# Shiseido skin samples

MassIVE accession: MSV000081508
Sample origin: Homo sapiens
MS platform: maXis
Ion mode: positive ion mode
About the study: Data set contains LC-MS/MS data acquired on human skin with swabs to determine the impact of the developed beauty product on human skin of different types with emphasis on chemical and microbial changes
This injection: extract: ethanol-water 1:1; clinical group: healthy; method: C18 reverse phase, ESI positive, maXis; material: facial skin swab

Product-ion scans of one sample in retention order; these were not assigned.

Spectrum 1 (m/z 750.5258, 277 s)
m/z (Th) = 87.0464; 103.0756; 117.0932; 118.0943; 133.0862; 145.0885; 147.1026; 148.1107; 161.1183; 232.1365; 323.0817; 332.1969; 496.1572; 750.5219
intensity = 23; 162; 139; 26; 48; 29; 72; 22; 50; 31; 23; 23; 25; 999

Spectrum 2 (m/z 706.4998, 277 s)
m/z (Th) = 104.0848; 117.0901; 133.0888; 161.1220; 209.1359; 264.0468; 329.1881; 337.2235; 482.2650; 580.8400; 622.7751; 623.8100; 681.1083; 706.4965
intensity = 24; 72; 55; 25; 33; 22; 26; 23; 26; 28; 25; 24; 23; 999

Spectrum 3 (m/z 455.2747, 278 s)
m/z (Th) = 89.0600; 103.0764; 117.0911; 133.0868; 147.1020; 165.1081; 177.1121; 180.1073; 209.1295; 417.2517; 452.2656; 452.7713; 453.2663; 455.2725
intensity = 40; 246; 150; 46; 125; 42; 40; 38; 39; 39; 67; 105; 44; 999

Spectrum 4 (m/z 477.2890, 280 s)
m/z (Th) = 103.0754; 117.0919; 133.0872; 147.0993; 148.1031; 161.1163; 175.1356; 177.1130; 199.0952; 474.2745; 474.7740; 474.8018; 475.2904; 477.2848
intensity = 171; 107; 77; 67; 26; 86; 30; 62; 31; 60; 73; 46; 35; 999

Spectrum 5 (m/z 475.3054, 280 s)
m/z (Th) = 87.0790; 89.0601; 103.0753; 117.0923; 133.0867; 147.1022; 161.1181; 175.1369; 177.1093; 180.1063; 191.1270; 195.1116; 202.1220; 231.1404
intensity = 99; 154; 999; 774; 379; 397; 265; 138; 109; 106; 240; 99; 178; 124

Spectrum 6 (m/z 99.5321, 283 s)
m/z (Th) = 79.0145; 80.9924; 88.0219; 97.0276; 98.0283
intensity = 367; 387; 999; 663; 458

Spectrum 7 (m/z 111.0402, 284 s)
m/z (Th) = 79.0192; 88.5258; 90.5262; 99.5309
intensity = 351; 189; 999; 381

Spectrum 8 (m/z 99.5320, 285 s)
m/z (Th) = 87.0087; 88.0222; 97.0079; 97.0264
intensity = 618; 999; 880; 579

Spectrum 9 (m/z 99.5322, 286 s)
m/z (Th) = 81.0167; 97.0277
intensity = 764; 999

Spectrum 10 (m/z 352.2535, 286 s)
m/z (Th) = 90.9758; 121.0979; 184.0662; 187.0310; 214.2584; 254.8882; 256.2680; 284.8685; 286.2239; 300.9019; 307.1844; 321.3739; 334.2496; 352.2532
intensity = 38; 45; 47; 25; 36; 35; 24; 35; 31; 27; 26; 31; 22; 999

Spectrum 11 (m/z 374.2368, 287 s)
m/z (Th) = 137.0668; 157.0850; 187.0042; 197.0494; 235.9025; 271.1644; 281.1119; 294.9043; 299.1665; 300.1440; 331.2621; 358.8846; 369.2076; 374.2334
intensity = 192; 228; 190; 148; 183; 185; 242; 198; 126; 131; 148; 141; 360; 999

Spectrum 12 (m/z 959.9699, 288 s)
m/z (Th) = 203.1437; 205.1612; 347.0652; 385.2581; 385.2874; 475.1240; 475.2711; 487.1410; 514.9189; 612.7234; 643.2583; 679.3006; 895.4196; 959.9662
intensity = 116; 133; 185; 137; 182; 161; 176; 117; 148; 130; 250; 158; 293; 999

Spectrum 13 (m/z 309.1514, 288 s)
m/z (Th) = 161.0622; 173.1584; 175.0720; 185.0586; 185.1359; 193.1053; 249.0924; 249.1316; 256.8736; 264.9039; 275.1189; 282.2152; 290.8999; 291.9097
intensity = 826; 773; 616; 788; 894; 608; 631; 653; 773; 999; 653; 661; 961; 864

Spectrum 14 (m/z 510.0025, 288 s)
m/z (Th) = 89.0610; 95.0125; 175.9961; 177.1051; 232.1355; 256.0756; 395.4801; 411.6915; 425.0877; 480.9921; 498.4918; 503.8348; 507.5079; 508.0027
intensity = 435; 371; 360; 294; 317; 294; 314; 265; 273; 268; 702; 265; 999; 495

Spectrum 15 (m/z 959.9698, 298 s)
m/z (Th) = 151.1077; 176.9785; 387.1290; 418.1510; 540.9559; 562.3069; 718.6356; 742.4411; 765.1987; 869.7025; 936.7313; 938.4445; 941.4822; 959.9798
intensity = 148; 132; 120; 124; 154; 104; 137; 139; 105; 133; 189; 118; 102; 999

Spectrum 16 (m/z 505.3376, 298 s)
m/z (Th) = 103.0794; 117.0888; 143.0881; 147.1015; 151.0894; 161.1178; 177.1156; 196.0848; 224.1407; 380.3873; 463.2552; 472.3055; 503.3072; 505.3365
intensity = 185; 145; 137; 180; 131; 151; 207; 140; 175; 145; 159; 144; 156; 999

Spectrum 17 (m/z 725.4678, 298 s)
m/z (Th) = 103.0758; 165.0502; 196.0453; 209.0765; 269.0388; 346.7972; 377.0826; 432.1571; 491.8007; 492.7924; 525.3333; 667.7203; 668.5443; 725.4626
intensity = 188; 123; 157; 128; 138; 166; 169; 117; 127; 141; 117; 121; 118; 999

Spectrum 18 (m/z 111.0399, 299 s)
m/z (Th) = 74.9762; 99.0147; 100.0320; 109.0355; 109.1412
intensity = 771; 875; 999; 723; 266

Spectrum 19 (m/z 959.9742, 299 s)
m/z (Th) = 113.0571; 165.0577; 398.0931; 414.9271; 641.7427; 665.7011; 686.2732; 774.2432; 852.1831; 909.5158; 914.7446; 955.0999; 957.9880; 959.9783
intensity = 285; 165; 228; 160; 231; 275; 238; 169; 187; 194; 160; 238; 312; 999

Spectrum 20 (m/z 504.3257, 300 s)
m/z (Th) = 89.0622; 103.0777; 131.1098; 139.0567; 163.0420; 296.1273; 350.8803; 395.4621; 400.8595; 403.8053; 407.8753; 477.8107; 486.7987; 492.5461
intensity = 802; 724; 999; 802; 999; 834; 810; 983; 787; 897; 700; 700; 708; 905

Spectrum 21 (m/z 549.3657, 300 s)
m/z (Th) = 131.1051; 201.1587; 237.8699; 285.8303; 323.3024; 327.1985; 371.7737; 383.1901; 405.2671; 420.2143; 508.7697; 527.5024; 547.3666; 549.3635
intensity = 427; 242; 226; 374; 300; 286; 275; 256; 311; 231; 275; 462; 239; 999

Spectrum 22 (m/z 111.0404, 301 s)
m/z (Th) = 87.0040; 88.0240; 97.0249; 100.0384
intensity = 537; 999; 580; 945

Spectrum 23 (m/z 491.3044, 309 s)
m/z (Th) = 89.0597; 103.0783; 117.0915; 131.1094; 175.1344; 177.1108; 180.1028; 208.1425; 274.1745; 304.1651; 488.3044; 488.7914; 489.3186; 491.3018
intensity = 67; 130; 81; 38; 37; 46; 53; 39; 35; 39; 42; 80; 84; 999

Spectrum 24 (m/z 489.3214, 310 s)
m/z (Th) = 103.0755; 117.0929; 118.0948; 131.1069; 133.0863; 147.1047; 161.1172; 177.1158; 189.1124; 191.1279; 216.1339; 221.1456; 349.2836; 403.2575
intensity = 697; 887; 278; 539; 999; 951; 362; 488; 250; 268; 408; 443; 242; 268

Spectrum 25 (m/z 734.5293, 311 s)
m/z (Th) = 117.0938; 131.1095; 147.1007; 165.1245; 171.1390; 252.1044; 437.1915; 560.1065; 578.2945; 579.2127; 586.1906; 597.7395; 655.4542; 734.5297
intensity = 42; 71; 118; 34; 55; 33; 110; 32; 34; 35; 46; 34; 33; 999

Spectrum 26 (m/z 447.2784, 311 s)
m/z (Th) = 103.0728; 117.0902; 133.0866; 191.1304; 205.0804; 215.1324; 251.1845; 271.9147; 277.2151; 362.2312; 423.2016; 434.0253; 434.2532; 447.2736
intensity = 93; 172; 231; 138; 105; 120; 101; 94; 91; 92; 94; 118; 109; 999

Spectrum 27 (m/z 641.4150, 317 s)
m/z (Th) = 89.0611; 103.0758; 117.0919; 131.1076; 133.0861; 147.1013; 161.1171; 175.1310; 177.1109; 191.1286; 249.1729; 267.1776; 639.3574; 639.8531
intensity = 175; 720; 999; 183; 387; 309; 380; 193; 196; 261; 160; 162; 245; 225

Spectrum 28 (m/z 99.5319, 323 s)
m/z (Th) = 79.0163; 80.9987; 88.0240; 88.0386; 90.0232; 97.0277
intensity = 999; 293; 742; 742; 962; 990

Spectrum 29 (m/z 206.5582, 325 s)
m/z (Th) = 105.0366; 160.9926; 176.9947; 179.0074; 188.9738; 189.1269; 195.0440; 197.0134
intensity = 999; 294; 175; 284; 681; 254; 271; 286

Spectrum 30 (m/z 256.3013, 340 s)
m/z (Th) = 76.0752; 139.1142; 183.1770; 198.9081; 203.1863; 207.9290; 215.0261; 227.1960; 238.1018; 239.2085; 239.9395; 240.2319; 246.9914; 256.2997
intensity = 15; 16; 16; 12; 10; 17; 13; 12; 11; 13; 14; 9; 9; 999

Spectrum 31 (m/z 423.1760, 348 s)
m/z (Th) = 277.0119; 291.1119; 351.1341; 352.1350; 357.1504; 369.1387; 370.1442; 387.1526; 388.1530; 400.4785; 405.1631; 406.1646; 419.6765; 423.1715
intensity = 67; 32; 198; 34; 56; 135; 46; 90; 45; 33; 999; 251; 39; 923

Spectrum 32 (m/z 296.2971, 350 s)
m/z (Th) = 254.2864; 277.0313; 279.2369; 280.2567; 296.2937
intensity = 32; 35; 8; 22; 999

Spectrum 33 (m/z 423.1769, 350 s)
m/z (Th) = 126.0511; 184.0797; 288.9243; 307.2626; 318.2813; 351.1275; 363.3362; 364.3339; 369.1388; 387.1581; 405.1617; 406.1672; 421.3416; 423.1712
intensity = 136; 54; 66; 454; 128; 88; 262; 67; 369; 122; 891; 233; 999; 977

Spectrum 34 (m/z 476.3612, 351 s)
m/z (Th) = 101.0591; 103.0779; 117.0931; 147.1038; 177.1102; 199.1354; 211.1537; 215.1286; 229.1450; 237.1178; 303.8423; 318.2232; 337.2159; 474.3095
intensity = 422; 430; 698; 999; 517; 852; 445; 679; 434; 524; 517; 456; 520; 626

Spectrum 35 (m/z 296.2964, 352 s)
m/z (Th) = 193.1019; 205.1024; 249.9929; 268.9089; 270.8986; 271.0667; 283.3479; 296.2945
intensity = 51; 141; 40; 65; 68; 118; 28; 999

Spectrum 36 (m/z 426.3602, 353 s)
m/z (Th) = 95.0850; 109.1004; 123.1201; 131.0838; 307.2628; 308.2632; 308.3163; 309.2727; 351.1331; 405.1642; 406.1638; 423.1701; 424.1734; 426.3585
intensity = 21; 23; 10; 6; 364; 75; 6; 26; 7; 18; 13; 12; 10; 999

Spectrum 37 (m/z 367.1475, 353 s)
m/z (Th) = 209.0525; 241.1562; 259.1446; 261.1781; 269.1775; 284.1798; 287.1826; 288.1304; 305.1747; 306.2051; 322.3087; 350.1355; 365.2215; 367.1497
intensity = 171; 157; 157; 276; 248; 159; 178; 157; 157; 160; 155; 326; 178; 999

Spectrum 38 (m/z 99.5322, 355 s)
m/z (Th) = 79.0190; 88.0254; 97.0264
intensity = 324; 999; 304

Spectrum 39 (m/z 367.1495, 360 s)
m/z (Th) = 98.9755; 149.1404; 230.9305; 237.0731; 242.0189; 265.0533; 274.0717; 284.0315; 302.0372; 320.0470; 321.1281; 356.1920; 363.0994; 367.1462
intensity = 130; 148; 185; 150; 296; 241; 118; 274; 146; 463; 180; 138; 124; 999

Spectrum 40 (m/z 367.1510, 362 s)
m/z (Th) = 194.9822; 230.1345; 240.0263; 256.0534; 264.0196; 265.0533; 286.9837; 302.0330; 320.0436; 326.0524; 358.1418; 365.1341; 365.2584; 367.1489
intensity = 245; 123; 100; 148; 131; 161; 88; 100; 112; 103; 88; 101; 110; 999

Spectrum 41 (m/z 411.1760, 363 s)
m/z (Th) = 225.1454; 241.1460; 243.1613; 261.1739; 287.1903; 305.2068; 313.2056; 324.2319; 331.2165; 332.2251; 349.2299; 393.1580; 395.2092; 411.1706
intensity = 73; 112; 120; 158; 114; 77; 150; 71; 343; 131; 233; 310; 85; 999

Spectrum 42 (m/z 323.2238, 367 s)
m/z (Th) = 192.0195; 230.9252; 235.0646; 243.1583; 246.2253; 251.0754; 275.0022; 277.1068; 281.1448; 303.7921; 305.2890; 320.9761; 323.2202
intensity = 349; 169; 285; 409; 237; 197; 405; 285; 277; 409; 205; 305; 999

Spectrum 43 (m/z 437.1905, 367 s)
m/z (Th) = 140.0569; 237.1663; 241.1457; 277.0052; 284.8495; 341.2693; 349.2141; 365.1435; 401.1679; 419.1759; 420.1817; 421.1323; 421.1864; 437.1870
intensity = 60; 58; 58; 58; 54; 78; 56; 172; 136; 844; 102; 55; 96; 999

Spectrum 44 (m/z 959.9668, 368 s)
m/z (Th) = 251.1401; 365.1217; 408.1802; 443.2150; 455.1572; 570.0899; 691.0712; 711.3609; 743.8809; 764.0533; 766.4613; 797.6050; 842.2999; 959.9680
intensity = 166; 209; 173; 190; 160; 231; 183; 227; 166; 170; 244; 179; 173; 999

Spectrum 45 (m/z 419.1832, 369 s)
m/z (Th) = 151.0936; 151.1130; 277.0063; 285.1692; 295.0142; 341.2618; 342.2745; 361.1906; 365.1470; 378.1865; 383.1568; 389.8389; 401.1666; 419.1786
intensity = 79; 121; 230; 70; 70; 653; 115; 74; 229; 82; 220; 73; 211; 999

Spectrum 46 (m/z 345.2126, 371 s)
m/z (Th) = 121.1010; 135.1195; 163.0699; 195.0674; 245.0780; 252.8772; 287.9563; 297.1149; 317.1714; 326.2654; 327.1927; 331.1469; 343.1732; 345.2095
intensity = 120; 116; 153; 129; 129; 140; 114; 117; 109; 130; 330; 140; 111; 999

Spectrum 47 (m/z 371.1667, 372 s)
m/z (Th) = 88.0755; 136.9256; 172.9463; 190.9538; 215.0595; 221.2003; 226.1682; 283.2640; 309.2752; 310.2826; 351.1517; 355.2646; 369.1625; 371.1662
intensity = 68; 74; 85; 80; 60; 66; 78; 315; 136; 59; 80; 62; 458; 999

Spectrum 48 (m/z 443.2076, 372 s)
m/z (Th) = 95.0933; 133.0846; 195.1413; 233.0618; 363.3106; 364.3079; 383.1597; 401.1697; 419.1756; 437.1897; 439.1950; 441.1762; 441.3767; 443.2041
intensity = 155; 248; 181; 160; 999; 159; 156; 190; 905; 412; 175; 218; 235; 924

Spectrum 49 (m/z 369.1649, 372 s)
m/z (Th) = 172.9434; 190.9476; 208.9640; 233.0048; 273.1825; 286.1448; 317.1524; 323.0446; 349.1832; 351.1488; 352.1510; 353.1455; 360.8586; 367.3071
intensity = 999; 390; 589; 318; 291; 448; 425; 379; 513; 543; 344; 306; 306; 869

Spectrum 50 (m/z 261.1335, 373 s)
m/z (Th) = 85.1031; 139.1090; 177.1658; 184.1017; 191.0224; 245.2288; 253.0885; 261.1300
intensity = 60; 71; 106; 74; 73; 62; 119; 999

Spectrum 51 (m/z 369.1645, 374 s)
m/z (Th) = 101.0528; 154.9298; 190.9533; 210.9721; 263.0803; 269.1442; 283.2631; 309.1528; 312.3629; 324.3223; 333.1362; 349.1844; 353.1350; 369.1634
intensity = 55; 104; 243; 60; 62; 49; 111; 54; 65; 46; 53; 77; 69; 999

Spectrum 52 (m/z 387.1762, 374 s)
m/z (Th) = 190.9530; 191.0678; 208.9689; 209.0560; 245.8714; 253.1885; 271.1946; 329.2351; 351.1456; 369.1614; 370.1755; 371.1519; 383.1673; 387.1736
intensity = 353; 75; 194; 75; 83; 76; 105; 75; 89; 716; 145; 147; 77; 999

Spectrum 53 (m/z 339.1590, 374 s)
m/z (Th) = 142.9422; 206.8845; 209.0775; 245.2224; 250.8657; 301.1603; 337.1265; 337.3042; 339.1550
intensity = 164; 114; 55; 72; 70; 57; 59; 99; 999

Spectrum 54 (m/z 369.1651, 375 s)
m/z (Th) = 136.9236; 172.9436; 190.9510; 192.9618; 208.9658; 247.1157; 268.2612; 273.0114; 283.2635; 296.8698; 309.2750; 334.2215; 345.2173; 367.2969
intensity = 231; 290; 284; 401; 305; 271; 239; 236; 999; 218; 239; 295; 290; 263

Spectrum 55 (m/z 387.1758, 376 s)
m/z (Th) = 133.0878; 135.0860; 190.9565; 208.8477; 227.1998; 237.1159; 253.1808; 316.8515; 322.1845; 351.1472; 369.1613; 370.1664; 385.2907; 387.1714
intensity = 336; 188; 323; 155; 478; 152; 152; 152; 171; 505; 999; 505; 200; 609

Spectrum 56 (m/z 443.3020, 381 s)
m/z (Th) = 133.0891; 202.1299; 207.0550; 220.9891; 234.0732; 267.1978; 278.1139; 283.2639; 383.1548; 395.2060; 401.1558; 419.1777; 441.0112; 443.2990
intensity = 64; 38; 36; 51; 41; 35; 45; 90; 51; 41; 47; 110; 45; 999

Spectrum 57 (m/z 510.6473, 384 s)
m/z (Th) = 133.0846; 227.2005; 233.0735; 289.1603; 309.2785; 316.2167; 333.1822; 378.2195; 451.4933; 498.4830; 503.9446; 507.5020; 508.3362; 508.9698
intensity = 999; 483; 621; 587; 891; 627; 455; 443; 464; 550; 470; 433; 765; 793

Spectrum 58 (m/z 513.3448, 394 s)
m/z (Th) = 103.0733; 227.2017; 228.2043; 281.0993; 319.1824; 353.1257; 380.3610; 416.9741; 445.1965; 479.2903; 482.2903; 486.7518; 511.3014; 513.3389
intensity = 31; 203; 40; 15; 16; 15; 19; 18; 17; 32; 20; 16; 30; 999

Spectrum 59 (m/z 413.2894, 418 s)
m/z (Th) = 75.0429; 101.0731; 184.8900; 216.0651; 303.1933; 310.0586; 338.2989; 359.1692; 386.8947; 394.0077; 397.3102; 411.3320; 411.3687; 413.2851
intensity = 183; 110; 135; 118; 175; 103; 113; 108; 133; 110; 165; 175; 106; 999

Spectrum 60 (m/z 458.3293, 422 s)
m/z (Th) = 96.0928; 147.1227; 163.1127; 169.0998; 196.0790; 296.8209; 301.2119; 353.2859; 430.3455; 442.3320; 454.5474; 455.3349; 456.3367; 458.3299
intensity = 169; 136; 187; 133; 135; 144; 136; 132; 140; 157; 226; 312; 503; 999

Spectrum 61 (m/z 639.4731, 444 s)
m/z (Th) = 103.0801; 133.0854; 147.1011; 255.2305; 256.2415; 295.2616; 296.2712; 309.2809; 311.2921; 420.2447; 603.3954; 610.2148; 621.4702; 637.4630
intensity = 174; 172; 108; 999; 106; 635; 178; 160; 154; 105; 122; 138; 135; 125

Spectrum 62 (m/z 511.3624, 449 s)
m/z (Th) = 90.9779; 133.0995; 154.0992; 244.1235; 244.9083; 256.2410; 298.2867; 397.2665; 397.7360; 428.8321; 454.3318; 499.0041; 509.3554; 511.3603
intensity = 29; 33; 27; 27; 28; 55; 33; 37; 32; 29; 31; 31; 50; 999

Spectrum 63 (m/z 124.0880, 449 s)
m/z (Th) = 107.0607; 124.0869
intensity = 140; 999

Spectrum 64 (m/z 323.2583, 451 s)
m/z (Th) = 199.0257; 276.9881; 323.2600
intensity = 101; 36; 999

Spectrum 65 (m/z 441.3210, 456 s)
m/z (Th) = 163.1133; 265.2548; 267.2078; 299.1854; 363.1655; 388.2612; 395.2290; 424.3696; 425.3302; 437.2385; 438.2846; 439.3301; 439.3652; 441.3206
intensity = 32; 29; 52; 30; 69; 37; 30; 48; 31; 32; 54; 102; 67; 999

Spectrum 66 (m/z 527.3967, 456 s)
m/z (Th) = 101.0589; 113.1288; 189.1641; 239.2377; 302.2073; 359.2206; 367.2837; 467.2184; 481.2682; 485.3694; 496.8133; 525.3520; 525.8452; 527.3937
intensity = 60; 69; 85; 73; 84; 65; 100; 72; 69; 60; 60; 143; 126; 999

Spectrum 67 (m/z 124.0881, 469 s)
m/z (Th) = 123.0955; 124.0335; 124.0871; 124.2594
intensity = 127; 42; 999; 21

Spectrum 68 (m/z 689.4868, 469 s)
m/z (Th) = 89.0575; 199.1347; 251.9743; 281.2440; 309.2816; 311.2961; 381.3021; 413.3155; 425.4109; 430.1231; 441.2656; 540.2487; 589.2394; 689.4800
intensity = 34; 19; 23; 18; 21; 51; 15; 22; 16; 17; 18; 15; 16; 999

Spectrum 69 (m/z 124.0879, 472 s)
m/z (Th) = 123.0952; 124.0872; 124.1102; 124.1600
intensity = 52; 999; 51; 15

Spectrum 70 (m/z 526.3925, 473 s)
m/z (Th) = 132.0889; 157.1008; 165.0936; 215.1794; 229.2499; 299.2878; 358.2483; 370.7920; 417.3282; 467.3572; 505.9465; 508.9977; 524.7819; 526.3860
intensity = 114; 114; 242; 93; 89; 191; 88; 111; 98; 337; 123; 91; 91; 999

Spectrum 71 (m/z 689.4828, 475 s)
m/z (Th) = 134.0828; 171.1037; 175.0333; 195.1213; 197.1348; 268.1303; 274.1685; 309.2805; 372.8685; 488.2797; 492.2377; 687.2054; 687.4658; 689.4805
intensity = 62; 61; 44; 75; 56; 56; 54; 79; 44; 47; 46; 64; 683; 999

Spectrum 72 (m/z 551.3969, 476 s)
m/z (Th) = 89.0635; 195.1173; 240.9082; 309.2923; 311.2900; 315.1396; 379.2159; 383.1768; 471.7438; 509.9952; 527.4983; 528.9925; 538.0044; 551.3984
intensity = 235; 150; 145; 204; 282; 161; 150; 154; 237; 187; 141; 204; 410; 999

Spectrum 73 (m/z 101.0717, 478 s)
m/z (Th) = 101.0716; 101.1128
intensity = 999; 175

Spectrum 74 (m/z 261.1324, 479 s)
m/z (Th) = 87.9431; 219.8934; 250.8681; 259.1160; 261.1328
intensity = 57; 58; 16; 71; 999

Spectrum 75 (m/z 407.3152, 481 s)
m/z (Th) = 120.0866; 149.1297; 222.9183; 331.8271; 343.1746; 378.0090; 407.3103
intensity = 102; 22; 107; 95; 74; 136; 999

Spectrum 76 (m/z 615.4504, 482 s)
m/z (Th) = 195.1365; 201.0649; 218.0330; 283.2687; 307.1663; 331.1805; 448.7698; 463.2363; 542.9609; 562.6332; 569.9507; 578.6213; 613.4377; 615.4415
intensity = 74; 68; 79; 115; 98; 90; 73; 71; 78; 124; 67; 73; 124; 999

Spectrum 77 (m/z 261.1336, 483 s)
m/z (Th) = 255.9069; 259.1122; 261.1325
intensity = 85; 93; 999

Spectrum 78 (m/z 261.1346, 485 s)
m/z (Th) = 134.0746; 178.9122; 220.9013
intensity = 999; 885; 708

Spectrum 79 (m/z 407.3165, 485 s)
m/z (Th) = 145.8952; 147.9996; 228.0325; 287.0135; 300.8984; 363.8299; 385.1859; 407.3137
intensity = 16; 77; 91; 53; 58; 56; 95; 999

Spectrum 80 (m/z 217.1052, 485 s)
m/z (Th) = 80.9469; 174.0631; 200.9176; 217.1057
intensity = 135; 37; 104; 999

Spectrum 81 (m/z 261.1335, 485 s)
m/z (Th) = 184.1012; 195.8797; 218.8791; 245.7330; 261.1306
intensity = 101; 103; 40; 62; 999

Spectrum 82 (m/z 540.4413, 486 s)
m/z (Th) = 96.0908; 152.1512; 220.1630; 254.1687; 266.1736; 280.2090; 309.2781; 334.2433; 390.3035; 407.0253; 416.3140; 464.7270; 472.3780; 540.4423
intensity = 81; 101; 85; 197; 111; 83; 81; 104; 115; 81; 80; 86; 133; 999

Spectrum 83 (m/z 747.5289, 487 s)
m/z (Th) = 110.1066; 254.1394; 255.2348; 309.2962; 347.2918; 365.3468; 396.3083; 537.7449; 647.4356; 648.4386; 744.5212; 745.4965; 745.8073; 747.5220
intensity = 68; 60; 86; 88; 63; 82; 67; 78; 147; 141; 95; 341; 173; 999

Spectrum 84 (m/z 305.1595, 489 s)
m/z (Th) = 132.9912; 163.9060; 168.0924; 188.0799; 263.1860; 280.9158; 299.9146
intensity = 805; 204; 999; 444; 315; 657; 657

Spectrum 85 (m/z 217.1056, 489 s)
m/z (Th) = 128.0526; 198.9342; 217.1061
intensity = 118; 102; 999

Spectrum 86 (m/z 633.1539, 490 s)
m/z (Th) = 133.0882; 223.0668; 301.0725; 302.8289; 307.1725; 309.2734; 320.2833; 350.1754; 583.8525; 603.4011; 630.4188; 631.4263; 631.4969; 633.1494
intensity = 171; 188; 105; 88; 101; 114; 98; 78; 81; 79; 100; 454; 105; 999

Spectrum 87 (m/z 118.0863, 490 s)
m/z (Th) = 100.0258; 118.0858
intensity = 116; 999

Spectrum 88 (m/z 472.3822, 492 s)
m/z (Th) = 93.0679; 105.0694; 133.0994; 161.1308; 171.0642; 184.1338; 196.1342; 198.1343; 224.1671; 236.1621; 236.1885; 454.3728; 455.3704; 472.3779
intensity = 63; 33; 31; 52; 28; 29; 183; 34; 82; 58; 35; 33; 28; 999

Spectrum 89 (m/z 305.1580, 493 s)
m/z (Th) = 137.1297; 199.0947; 213.1085; 217.1044; 240.8705; 280.9078; 281.9056; 285.2757; 303.1788; 303.2698; 305.1585
intensity = 73; 78; 110; 84; 63; 72; 82; 163; 18; 70; 999

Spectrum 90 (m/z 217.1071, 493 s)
m/z (Th) = 105.9253; 117.0737; 174.1295; 217.1059
intensity = 46; 201; 188; 999

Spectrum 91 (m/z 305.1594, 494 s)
m/z (Th) = 138.9193; 163.1207; 176.9885; 195.8828; 216.8878; 217.8913; 248.1505; 263.9005; 279.9123; 305.1561
intensity = 104; 109; 72; 128; 102; 112; 39; 151; 140; 999
